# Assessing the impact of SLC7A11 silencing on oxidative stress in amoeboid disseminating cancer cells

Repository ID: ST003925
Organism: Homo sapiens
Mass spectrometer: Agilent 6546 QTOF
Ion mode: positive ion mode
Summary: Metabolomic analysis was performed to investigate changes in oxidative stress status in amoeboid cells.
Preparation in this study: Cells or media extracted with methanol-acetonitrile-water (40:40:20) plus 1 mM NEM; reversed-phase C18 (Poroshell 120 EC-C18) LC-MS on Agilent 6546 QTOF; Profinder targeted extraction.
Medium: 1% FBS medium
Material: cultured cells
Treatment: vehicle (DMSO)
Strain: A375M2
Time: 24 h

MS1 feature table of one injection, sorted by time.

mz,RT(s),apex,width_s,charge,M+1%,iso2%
135.002,298,6.8e3,7,-,-,-
326.917,298,5.4e3,10,-,-,-
326.929,299,9.9e3,8,-,-,-
348.911,299,8.5e3,8,-,-,-
342.895,300,1.4e4,9,-,-,-
304.948,300,1.1e4,9,-,-,-
126.936,300,1.0e4,19,-,-,-
128.985,300,9.2e3,7,-,-,-
100.990,300,6.4e3,6,-,-,-
199.070,300,5.9e3,47,-,-,-
218.938,301,1.3e4,123,-,-,-
389.964,302,9.2e3,8,-,-,-
524.189,302,6.2e3,22,-,-,-
170.011,302,5.1e3,6,-,-,-
198.036,303,8.2e3,6,-,-,-
214.926,304,1.3e4,29,-,-,-
109.991,304,5.5e3,7,-,-,-
102.942,304,5.5e3,86,-,-,-
252.864,305,7.3e3,136,-,-,-
218.888,306,1.0e4,77,-,-,-
145.049,306,5.6e3,8,-,-,-
109.942,306,5.1e3,69,-,-,-
170.099,307,1.1e4,87,-,-,-
150.054,307,7.5e3,10,-,-,-
258.880,307,7.4e3,81,-,-,-
456.825,308,6.9e3,63,-,-,-
236.909,308,6.1e3,45,-,-,-
588.821,309,5.1e3,19,-,-,-
196.916,312,1.0e4,34,-,-,-
209.126,313,2.3e4,14,1,21,-
298.869,313,1.5e4,30,-,-,-
610.808,313,5.1e3,12,-,-,-
104.052,315,7.9e3,8,-,-,-
133.031,315,7.4e3,11,-,-,-
150.057,315,5.0e3,11,-,-,-
226.152,316,5.4e3,15,-,-,-
136.061,319,2.6e4,50,-,-,-
123.054,319,2.1e4,28,-,-,-
154.964,319,1.1e4,56,-,-,-
664.112,322,1.0e4,27,-,-,-
661.994,323,6.6e3,36,-,-,-
394.850,323,5.0e3,94,-,-,-
450.015,324,7.6e3,45,-,-,-
198.939,325,2.2e4,128,-,-,-
428.034,325,1.3e4,39,1,20,-
352.908,326,7.6e3,56,-,-,-
256.110,326,7.0e3,6,-,-,-
352.896,326,5.3e3,15,-,-,-
396.884,327,6.1e3,46,-,-,-
396.896,327,5.7e3,53,-,-,-
212.879,327,5.5e3,75,-,-,-
121.050,328,6.2e3,52,-,-,-
330.927,330,1.7e4,52,-,-,-
368.874,330,1.2e4,54,-,-,-
465.981,330,7.3e3,47,-,-,-
214.927,331,1.4e4,18,-,-,-
271.211,332,2.1e4,22,-,-,-
273.138,332,5.4e3,8,-,-,-
196.916,333,1.1e4,33,-,-,-
448.999,336,6.8e3,6,-,-,-
158.968,336,6.4e3,123,-,-,-
372.869,338,8.4e3,82,-,-,-
182.044,338,8.3e3,74,-,-,-
405.024,339,5.1e3,18,-,-,-
273.038,340,2.2e4,15,1,24,23
289.026,341,8.0e3,20,-,-,-
304.987,341,5.3e3,11,-,-,-
295.032,342,3.4e4,15,1,12,-
464.978,342,2.9e4,14,-,-,-
223.072,342,1.3e4,15,-,-,-
252.143,342,9.4e3,60,-,-,-
449.002,342,8.0e3,11,-,-,-
449.014,342,5.3e3,14,-,-,-
152.037,343,2.2e4,14,-,-,-
226.127,343,1.5e4,17,-,-,-
486.958,343,1.1e4,16,1,33,-
502.925,343,5.8e3,23,-,-,-
640.940,343,5.5e3,17,-,-,-
414.839,344,6.7e3,119,-,-,-
470.994,344,5.2e3,10,-,-,-
406.852,345,5.1e3,47,-,-,-
214.927,346,1.5e4,7,-,-,-
352.897,347,5.9e3,22,-,-,-
230.889,348,9.0e3,80,-,-,-
588.822,350,8.5e3,101,-,-,-
254.112,353,1.1e4,78,-,-,-
341.109,353,7.3e3,13,-,-,-
182.099,354,1.4e4,68,-,-,-
140.949,354,1.0e4,113,-,-,-
274.127,354,8.6e3,47,-,-,-
363.091,355,1.1e4,13,1,20,-
235.128,355,1.1e4,12,1,19,-
604.789,356,8.2e3,108,-,-,-
374.902,357,1.3e4,115,-,-,-
102.054,359,1.3e4,15,-,-,-
127.086,359,1.0e4,20,-,-,-
210.104,359,8.7e3,43,-,-,-
245.049,359,8.1e3,13,-,-,-
173.091,359,5.9e3,16,-,-,-
406.852,359,5.6e3,50,-,-,-
136.038,359,5.6e3,71,-,-,-
452.942,359,5.1e3,13,-,-,-
223.068,360,2.6e4,11,1,15,-
239.033,360,7.3e3,12,-,-,-
436.975,360,6.4e3,15,-,-,-
428.923,360,5.2e3,14,-,-,-
590.958,360,5.1e3,12,-,-,-
414.995,361,1.9e4,12,1,14,-
276.094,361,1.3e4,78,-,-,-
215.015,361,9.5e3,11,-,-,-
352.933,361,6.7e3,18,-,-,-
100.039,361,5.8e3,14,-,-,-
492.047,361,5.7e3,59,-,-,-
406.943,362,1.7e4,13,1,13,-
418.877,362,6.5e3,143,-,-,-
444.890,362,6.5e3,9,-,-,-
110.975,363,1.6e4,60,-,-,-
565.219,368,1.4e4,73,-,-,-
242.915,369,1.2e4,133,-,-,-
183.112,369,6.4e3,17,-,-,-
332.943,370,7.9e3,26,-,-,-
214.926,371,1.4e4,21,-,-,-
434.843,371,1.3e4,128,-,-,-
398.873,371,5.6e3,103,-,-,-
254.185,373,8.8e3,16,-,-,-
296.109,374,1.7e4,83,1,11,-
249.083,374,6.2e3,79,-,-,-
362.983,374,6.0e3,88,-,-,-
566.843,375,1.2e4,102,-,-,-
699.941,376,6.4e3,33,-,-,-
236.908,376,5.6e3,31,-,-,-
235.128,377,1.3e4,8,-,-,-
237.083,377,1.3e4,64,-,-,-
705.956,377,5.6e3,49,-,-,-
215.101,378,9.7e3,38,-,-,-
376.892,378,7.7e3,131,-,-,-
218.909,378,6.0e3,85,-,-,-
922.008,378,5.7e3,19,-,-,-
456.825,379,7.6e3,69,-,-,-
396.885,380,6.5e3,8,-,-,-
152.031,380,5.3e3,27,-,-,-
214.927,381,1.4e4,9,-,-,-
610.803,382,6.6e3,112,-,-,-
343.958,383,9.8e3,10,-,-,-
410.816,383,6.6e3,114,-,-,-
171.112,384,2.1e4,12,1,15,-
129.101,384,7.2e3,13,-,-,-
626.765,385,5.2e3,49,-,-,-
102.925,386,2.6e4,134,-,-,-
180.929,387,1.5e4,129,-,-,-
110.008,387,6.2e3,55,-,-,-
202.923,388,1.2e4,133,-,-,-
632.786,388,5.4e3,82,-,-,-
412.860,391,2.5e4,123,-,-,-
428.827,392,2.4e4,123,-,-,-
610.809,392,6.0e3,8,-,-,-
214.926,393,1.6e4,20,-,-,-
282.891,393,6.8e3,28,-,-,-
440.859,393,5.0e3,87,-,-,-
117.930,394,1.0e4,43,-,-,-
236.909,394,5.0e3,50,-,-,-
328.269,395,9.0e3,37,-,-,-
450.809,396,7.3e3,48,-,-,-
123.054,399,1.5e4,5,-,-,-
112.050,399,1.0e4,6,-,-,-
127.071,399,8.0e3,8,-,-,-
664.111,399,7.5e3,5,-,-,-
139.072,399,7.0e3,5,-,-,-
254.185,400,1.4e4,6,-,-,-
271.211,400,1.1e4,16,-,-,-
246.933,400,1.1e4,52,-,-,-
266.109,400,9.9e3,6,-,-,-
271.125,400,9.4e3,7,-,-,-
314.205,400,7.8e3,7,-,-,-
150.054,400,5.2e3,8,-,-,-
269.109,401,1.5e4,11,-,-,-
157.096,401,1.4e4,8,-,-,-
445.006,401,1.3e4,8,-,-,-
466.986,401,5.3e3,8,-,-,-
213.085,402,1.4e4,9,1,23,-
167.080,402,1.1e4,6,-,-,-
275.059,402,8.9e3,9,-,-,-
106.064,402,7.9e3,6,-,-,-
226.067,402,7.0e3,9,-,-,-
124.075,403,2.9e4,6,1,9,-
156.084,403,7.1e3,19,-,-,-
156.075,404,3.2e4,14,1,9,-
102.091,404,1.2e4,7,-,-,-
313.221,404,1.1e4,4,-,-,-
138.065,404,9.1e3,5,-,-,-
162.065,405,2.0e4,15,-,-,-
239.966,405,8.5e3,117,-,-,-
116.088,405,5.4e3,13,-,-,-
164.081,406,7.2e3,15,-,-,-
241.153,407,9.2e3,25,-,-,-
280.094,407,6.2e3,9,-,-,-
396.885,407,5.5e3,4,-,-,-
424.099,408,1.5e4,6,1,15,-
241.116,408,1.3e4,5,-,-,-
237.132,408,1.2e4,14,1,23,-
